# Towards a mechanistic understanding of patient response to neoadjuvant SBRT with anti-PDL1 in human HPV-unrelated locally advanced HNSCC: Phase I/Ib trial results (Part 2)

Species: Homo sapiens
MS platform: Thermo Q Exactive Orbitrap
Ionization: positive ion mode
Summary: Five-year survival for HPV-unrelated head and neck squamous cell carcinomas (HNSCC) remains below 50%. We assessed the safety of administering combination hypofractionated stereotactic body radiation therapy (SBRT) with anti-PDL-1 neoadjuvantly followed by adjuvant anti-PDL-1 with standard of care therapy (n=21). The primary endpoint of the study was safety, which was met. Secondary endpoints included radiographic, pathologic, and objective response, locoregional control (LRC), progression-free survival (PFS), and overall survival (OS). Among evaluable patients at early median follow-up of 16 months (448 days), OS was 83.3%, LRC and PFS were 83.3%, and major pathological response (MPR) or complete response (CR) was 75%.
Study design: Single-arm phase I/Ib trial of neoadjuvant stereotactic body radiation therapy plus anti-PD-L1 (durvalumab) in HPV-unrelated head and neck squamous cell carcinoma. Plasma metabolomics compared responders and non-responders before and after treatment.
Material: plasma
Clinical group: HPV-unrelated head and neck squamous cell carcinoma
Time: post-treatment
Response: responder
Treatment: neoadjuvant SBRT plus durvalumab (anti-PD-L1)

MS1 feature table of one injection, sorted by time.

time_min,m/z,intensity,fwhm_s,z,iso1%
3.48,213.142,1.7e3,3,-,-
3.49,296.294,7.2e4,3,1,21
3.49,178.159,2.2e3,4,-,-
3.49,214.180,1.9e3,29,-,-
3.49,121.040,1.5e3,7,-,-
3.49,201.073,1.4e3,6,-,-
3.49,482.405,1.3e3,7,-,-
3.50,336.326,1.2e4,3,-,-
3.50,797.587,2.3e3,7,-,-
3.50,184.112,2.0e3,7,-,-
3.51,145.985,2.2e5,4,-,-
3.51,369.351,2.2e4,3,1,28
3.51,103.952,4.4e3,5,-,-
3.51,165.113,4.0e3,6,-,-
3.51,368.425,3.7e3,11,-,-
3.51,792.588,3.1e3,21,-,-
3.51,299.110,3.0e3,11,-,-
3.51,770.602,2.9e3,4,-,-
3.51,550.628,2.9e3,8,-,-
3.51,431.352,2.7e3,7,-,-
3.51,184.133,2.3e3,12,-,-
3.51,195.993,2.2e3,5,-,-
3.51,272.258,1.9e3,8,-,-
3.51,148.987,1.9e3,8,-,-
3.51,394.352,1.8e3,9,-,-
3.52,152.082,9.9e3,2,-,-
3.52,137.082,8.6e3,5,-,-
3.52,148.087,7.9e3,6,-,-
3.52,133.063,2.2e3,14,-,-
3.52,139.050,2.1e3,15,-,-
3.52,145.127,1.6e3,9,-,-
3.53,81.045,2.4e5,2,-,-
3.53,140.082,1.3e5,2,1,7
3.53,113.071,1.3e5,3,1,6
3.53,99.055,9.3e4,2,-,-
3.53,100.063,7.1e4,2,-,-
3.53,95.060,4.6e4,3,-,-
3.53,163.098,4.2e4,3,-,-
3.53,179.093,3.8e4,3,-,-
3.53,98.071,3.4e4,4,-,-
3.53,71.060,3.1e4,2,-,-
3.53,122.071,2.8e4,3,-,-
3.53,138.066,2.4e4,3,-,-
3.53,136.087,2.2e4,4,-,-
3.53,120.056,1.6e4,3,-,-
3.53,161.082,1.5e4,4,-,-
3.53,110.071,1.4e4,2,-,-
3.53,68.050,1.2e4,2,-,-
3.53,84.057,1.2e4,10,-,-
3.53,100.039,9.5e3,2,-,-
3.53,175.098,7.8e3,3,-,-
3.53,109.076,6.5e3,2,-,-
3.53,127.086,6.4e3,4,-,-
3.53,200.093,5.4e3,3,-,-
3.53,167.093,5.1e3,3,-,-
3.53,123.055,4.8e3,2,-,-
3.53,197.103,4.8e3,2,-,-
3.53,76.039,4.6e3,3,-,-
3.53,174.090,3.5e3,9,-,-
3.53,94.052,3.4e3,4,-,-
3.53,111.055,3.1e3,2,-,-
3.53,151.098,2.8e3,5,-,-
3.53,137.025,2.1e3,10,-,-
3.53,168.077,2.0e3,7,-,-
3.53,109.022,2.0e3,6,-,-
3.53,176.106,1.3e3,3,-,-
3.53,226.180,5.4e3,16,-,-
3.53,360.362,3.0e3,13,-,-
3.53,173.941,1.4e3,3,-,-
3.54,112.021,4.9e3,7,-,-
3.55,213.146,9.6e3,24,-,-
3.55,149.082,8.9e3,5,-,-
3.55,135.066,5.5e3,4,-,-
3.55,617.474,4.1e3,3,-,-
3.55,268.263,3.0e3,19,-,-
3.55,824.555,2.8e3,6,-,-
3.55,227.154,2.8e3,14,-,-
3.55,798.540,2.2e3,3,-,-
3.56,200.071,4.2e3,8,-,-
3.56,172.152,3.2e3,16,-,-
3.56,214.253,2.0e3,8,-,-
3.56,778.535,1.9e3,4,-,-
3.56,228.232,1.7e3,14,-,-
3.56,136.075,1.5e3,4,-,-
3.57,90.507,4.5e3,5,-,-
3.57,152.047,2.6e3,9,-,-
3.58,158.154,5.0e3,17,-,-
3.58,568.427,4.5e3,3,-,-
3.58,136.062,3.5e3,19,-,-
3.58,184.112,2.3e3,2,-,-
3.58,182.018,1.8e3,14,-,-
3.58,215.125,1.7e3,9,-,-
3.58,195.123,1.4e3,3,-,-
3.59,81.045,9.1e4,2,-,-
3.59,84.064,7.4e4,14,-,-
3.59,140.082,6.8e4,2,-,-
3.59,99.055,2.7e4,2,-,-
3.59,100.063,2.3e4,2,-,-
3.59,85.040,1.6e4,3,-,-
3.59,71.060,1.2e4,3,-,-
3.59,98.071,1.1e4,2,-,-
3.59,84.057,1.0e4,8,-,-
3.59,136.087,7.7e3,2,-,-
3.59,100.039,6.0e3,3,-,-
3.59,96.056,4.6e3,3,-,-
3.59,102.055,2.8e3,5,-,-
3.59,183.020,1.8e3,9,-,-
3.59,102.074,1.8e4,12,-,-
3.59,85.076,2.8e3,10,-,-
3.59,135.117,1.5e3,18,-,-
3.59,72.081,1.1e3,3,-,-
3.60,105.953,4.3e4,4,-,-
3.60,113.017,4.1e3,13,-,-
3.60,133.530,2.1e3,8,-,-
3.60,195.993,2.1e3,8,-,-
3.60,224.988,1.9e3,5,-,-
3.60,153.044,1.9e3,5,-,-
3.60,133.033,1.8e3,4,-,-
3.60,494.324,1.8e3,8,-,-
3.60,79.021,1.8e3,5,-,-
3.62,884.606,6.4e3,4,1,48
3.62,568.337,2.5e3,9,-,-
3.62,188.978,2.2e3,9,-,-
3.62,773.587,1.9e3,6,-,-
3.62,91.505,1.4e3,3,-,-
3.63,862.624,8.7e3,5,1,49
3.63,740.522,4.1e3,9,-,-
3.63,631.803,2.1e3,6,-,-
3.63,812.670,1.9e3,5,-,-
3.63,137.025,1.9e3,4,-,-
3.63,184.133,1.9e3,3,-,-
3.63,526.377,1.8e3,6,-,-
3.64,104.107,2.0e4,2,-,-
3.64,79.990,5.7e3,3,-,-
3.64,112.519,2.9e3,7,-,-
3.64,227.015,1.7e3,7,-,-
3.64,167.101,1.7e3,3,-,-
3.64,89.507,1.6e3,5,-,-
3.65,140.082,6.2e4,3,-,-
3.65,610.184,4.4e4,10,1,53
3.65,179.093,3.4e4,2,1,11
3.65,536.165,3.1e4,7,1,45
3.65,163.098,2.4e4,5,-,-
3.65,136.087,2.4e4,2,-,-
3.65,161.082,1.5e4,3,-,-
3.65,152.082,1.1e4,3,-,-
3.65,137.082,9.0e3,4,-,-
3.65,200.093,5.9e3,4,-,-
3.65,177.077,5.8e3,5,-,-
3.65,135.067,5.0e3,3,-,-
3.65,121.063,4.3e3,3,-,-
3.65,218.104,4.2e3,5,-,-
3.65,150.103,4.1e3,3,-,-
3.65,177.113,3.5e3,5,-,-
3.65,748.526,3.0e3,10,-,-
3.65,779.540,2.6e3,3,-,-
3.65,112.021,2.6e3,7,-,-
3.65,125.084,2.6e3,8,-,-
3.65,543.325,2.6e3,10,-,-
3.65,717.590,2.4e3,4,-,-
3.65,201.073,2.0e3,5,-,-
3.65,595.493,1.9e3,5,-,-
3.65,185.988,1.8e3,9,-,-
3.65,753.053,1.8e3,8,-,-
3.65,807.068,1.7e3,6,-,-
3.65,195.157,1.7e3,5,-,-
3.65,776.557,1.6e3,4,-,-
3.65,438.378,1.3e3,3,-,-
3.65,122.071,2.0e4,3,-,-
3.65,730.538,2.0e3,9,-,-
3.65,116.071,1.9e3,6,-,-
3.65,754.060,1.5e3,6,-,-
3.65,676.546,1.5e3,4,-,-
3.65,100.011,1.3e3,4,-,-
3.66,557.094,2.3e4,5,1,47
3.66,359.240,5.4e3,11,-,-
3.66,795.068,4.1e3,7,-,-
3.66,614.180,3.0e3,5,-,-
3.66,743.576,3.0e3,5,-,-
3.66,225.139,2.8e3,5,-,-
3.66,770.566,2.6e3,6,-,-
3.66,767.067,2.1e3,3,-,-
3.66,185.007,1.8e3,7,-,-
3.66,838.630,1.5e3,4,-,-
3.67,99.055,3.8e4,3,-,-
3.67,98.071,1.5e4,3,-,-
3.67,198.017,1.5e3,9,-,-
3.67,215.089,1.3e3,6,-,-
3.68,139.915,8.4e3,3,-,-
3.68,781.051,2.4e3,7,-,-
3.69,299.110,2.0e3,5,-,-
3.69,790.536,1.7e3,9,-,-
3.70,82.945,1.2e5,3,-,-
3.70,105.953,5.5e4,3,-,-
3.70,163.001,1.2e4,6,-,-
3.70,122.924,1.1e4,4,-,-
3.70,130.095,5.5e3,5,-,-
3.70,164.998,3.9e3,7,-,-
3.70,122.978,3.0e3,5,-,-
3.70,107.997,1.5e3,3,-,-
